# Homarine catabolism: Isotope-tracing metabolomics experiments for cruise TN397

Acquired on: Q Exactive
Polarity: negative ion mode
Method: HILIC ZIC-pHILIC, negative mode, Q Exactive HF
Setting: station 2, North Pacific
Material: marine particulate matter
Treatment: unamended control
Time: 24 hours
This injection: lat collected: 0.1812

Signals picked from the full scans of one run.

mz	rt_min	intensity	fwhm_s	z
61.0016	13.87	3.3e5	6	-
190.0729	13.87	2.0e5	16	-
127.0502	13.87	1.8e5	36	-
72.0079	13.87	1.4e5	78	-
165.0774	13.87	1.3e5	45	-
72.9919	13.87	1.3e5	105	-
188.0935	13.87	8.8e4	9	-
230.1047	13.87	8.8e4	40	-
229.0842	13.87	8.7e4	18	-
85.0395	13.87	7.9e4	47	-
141.0296	13.87	6.9e4	27	-
112.0505	13.87	6.8e4	19	-
255.0999	13.87	6.2e4	54	-
131.0434	13.87	6.1e4	15	-
108.0273	13.87	5.3e4	9	-
190.0617	13.87	5.0e4	12	-
182.0465	13.87	4.7e4	18	-
187.0812	13.87	4.3e4	16	-
96.0080	13.88	1.5e5	63	-
201.0778	13.88	1.2e5	29	-
162.0301	13.88	6.2e4	30	-
113.0233	13.88	4.1e4	9	-
126.0186	13.90	5.8e4	7	-
144.0195	13.90	4.4e4	5	-
205.1595	13.90	4.1e4	6	-
179.0558	13.91	1.8e5	12	-
211.0734	13.91	8.2e4	90	-
115.0138	13.91	7.8e4	53	-
83.9930	13.91	7.7e4	77	-
181.0725	13.91	6.4e4	16	-
237.0891	13.91	6.2e4	16	-
242.1047	13.91	6.0e4	6	-
289.0334	13.91	5.1e4	26	-
149.0348	13.91	5.0e4	24	-
134.0543	13.91	4.8e4	36	-
134.0587	13.91	4.7e4	17	-
76.9902	13.93	2.9e5	53	-
203.0570	13.93	4.4e4	6	-
169.0512	13.94	1.1e5	30	-
93.0195	13.94	9.7e4	6	-
213.0889	13.94	9.0e4	11	-
96.0444	13.94	8.0e4	21	-
214.0813	13.94	7.9e4	6	-
199.0619	13.94	7.7e4	22	-
108.0322	13.94	7.4e4	16	-
100.9981	13.94	6.4e4	12	-
61.0430	13.94	5.2e4	5	-
160.0701	13.94	5.1e4	10	-
109.0508	13.94	5.1e4	6	-
170.0464	13.94	4.7e4	10	-
119.0433	13.94	4.7e4	18	-
96.0317	13.94	4.2e4	6	-
115.0026	13.96	5.0e4	34	-
171.1382	13.96	4.5e4	6	-
156.9422	13.96	4.4e4	19	-
61.0174	13.97	3.4e5	5	-
184.0622	13.97	1.6e5	42	-
100.9845	13.97	1.5e5	214	-
68.0242	13.97	5.7e4	13	-
223.0735	13.97	5.6e4	8	-
122.0543	13.97	4.6e4	18	-
218.0679	13.97	4.2e4	10	-
127.0139	13.97	3.8e4	8	-
132.0292	13.99	8.2e4	6	-
125.0710	13.99	6.7e4	104	-
191.9751	13.99	6.6e4	61	-
237.1243	13.99	4.5e4	15	-
103.0389	13.99	4.1e4	13	-
61.0359	14.00	1.0e5	25	-
61.0269	14.03	8.7e4	38	-
147.0555	14.03	7.6e4	66	-
199.0734	14.03	6.9e4	57	-
119.0478	14.03	6.0e4	60	-
94.9631	14.03	4.5e4	12	-
164.0651	14.06	6.5e4	60	-
139.0616	14.06	5.2e4	8	-
141.0660	14.06	5.0e4	6	-
109.0032	14.06	4.8e4	14	-
187.0732	14.06	4.7e4	19	-
76.9902	14.08	3.2e5	35	-
153.0297	14.08	4.1e4	30	-
117.0910	14.08	4.1e4	6	-
165.0408	14.10	7.3e4	42	-
215.0935	14.10	3.8e4	9	-
61.0041	14.11	8.6e4	11	-
226.0734	14.11	7.1e4	11	-
156.9423	14.11	4.7e4	24	-
149.0824	14.11	3.8e4	10	-
112.0029	14.14	5.8e4	8	-
135.0384	14.14	5.1e4	36	-
61.0366	14.16	1.1e5	18	-
66.0166	14.16	7.5e4	43	-
132.0386	14.16	4.9e4	38	-
134.0451	14.16	4.7e4	10	-
163.0699	14.16	4.5e4	7	-
201.0889	14.16	4.1e4	8	-
205.0351	14.16	4.1e4	8	-
68.0242	14.19	7.5e4	18	-
96.0443	14.19	5.5e4	22	-
117.0197	14.20	1.4e5	10	-
200.9860	14.20	7.6e4	10	-
176.0571	14.20	7.1e4	57	-
122.0713	14.20	6.8e4	33	-
82.9598	14.20	6.2e4	80	-
162.0301	14.20	5.7e4	18	-
223.0736	14.20	5.6e4	8	-
97.9720	14.20	5.4e4	30	-
108.0322	14.20	5.3e4	15	-
170.0465	14.20	5.1e4	10	-
224.0941	14.20	4.4e4	12	-
162.0665	14.22	3.5e5	51	-
206.9520	14.22	1.2e5	46	-
155.0354	14.22	8.4e4	26	-
158.0351	14.22	7.5e4	36	-
160.0701	14.22	4.9e4	9	-
109.0508	14.22	4.3e4	10	-
124.0505	14.23	5.0e5	6	-
98.0236	14.23	3.9e5	36	-
61.0362	14.23	9.1e4	30	-
205.0727	14.23	8.9e4	17	-
214.0806	14.23	8.1e4	28	-
123.0666	14.23	6.6e4	26	-
185.0461	14.23	6.2e4	9	-
239.1054	14.23	5.8e4	18	-
158.0544	14.23	4.3e4	30	-
168.9805	14.25	2.0e5	8	-
134.9809	14.25	1.4e5	87	-
133.9841	14.25	1.4e5	69	-
171.1383	14.25	3.9e4	11	-
159.0303	14.26	8.6e4	18	-
118.0036	14.28	5.3e4	18	-
61.9981	14.30	1.1e5	16	-
156.0559	14.31	1.1e5	17	-
131.0434	14.31	6.1e4	26	-
119.0240	14.33	2.2e5	63	-
161.0461	14.33	2.2e5	60	-
120.0192	14.33	1.8e5	67	-
119.0604	14.33	1.6e5	7	-
164.0457	14.33	1.5e5	22	-
138.0299	14.33	1.5e5	52	-
140.9646	14.33	1.2e5	19	-
112.0393	14.33	1.1e5	29	-
97.0032	14.33	7.7e4	15	-
121.0590	14.33	7.5e4	18	-
182.0466	14.33	7.5e4	18	-
154.0613	14.33	7.4e4	13	-
259.0227	14.33	7.0e4	26	-
123.0383	14.33	5.5e4	30	-
126.0186	14.33	5.5e4	11	-
188.0937	14.33	5.5e4	12	-
164.0570	14.33	5.4e4	15	-
207.0882	14.33	5.2e4	12	-
232.0841	14.33	4.8e4	16	-
100.9981	14.33	4.1e4	13	-
153.0297	14.33	4.0e4	11	-
256.9464	14.33	3.9e4	8	-
97.0396	14.34	5.0e5	104	-
111.0553	14.34	4.9e5	71	-
108.0192	14.34	4.8e5	6	-
132.9833	14.34	4.4e5	120	-
175.0619	14.34	4.4e5	65	-
61.0018	14.34	3.6e5	6	-
149.0460	14.34	3.1e5	6	-
144.0558	14.34	3.1e5	19	-
172.0621	14.34	2.4e5	44	-
148.9610	14.34	2.3e5	41	-
137.0347	14.34	2.3e5	65	-
173.0826	14.34	2.3e5	42	-
198.0781	14.34	2.2e5	6	-
133.0397	14.34	2.0e5	62	-
135.0554	14.34	2.0e5	20	-
140.0456	14.34	1.7e5	9	-
104.0243	14.34	1.6e5	6	-
216.0888	14.34	1.5e5	5	-
166.0615	14.34	1.5e5	26	-
225.0891	14.34	1.4e5	15	-
161.0825	14.34	1.4e5	9	-
100.0393	14.34	1.3e5	49	-
174.0666	14.34	1.3e5	8	-
185.0827	14.34	1.3e5	42	-
210.0782	14.34	1.2e5	28	-
79.0289	14.34	1.2e5	17	-
147.0303	14.34	1.2e5	18	-
213.0889	14.34	1.1e5	15	-
151.0505	14.34	1.0e5	18	-
100.0029	14.34	1.0e5	30	-
110.0237	14.34	1.0e5	12	-
119.0352	14.34	9.3e4	19	-
126.0299	14.34	9.0e4	38	-
80.0242	14.34	8.1e4	42	-
192.9719	14.34	7.7e4	65	-
180.0771	14.34	5.7e4	12	-
96.0192	14.34	5.7e4	59	-
167.0568	14.34	5.5e4	40	-
203.0569	14.34	5.2e4	19	-
217.0726	14.34	5.2e4	13	-
141.0660	14.34	4.7e4	13	-
362.0510	14.34	4.0e4	11	-
182.0565	14.34	3.8e4	9	-
148.0620	14.36	1.1e5	13	-
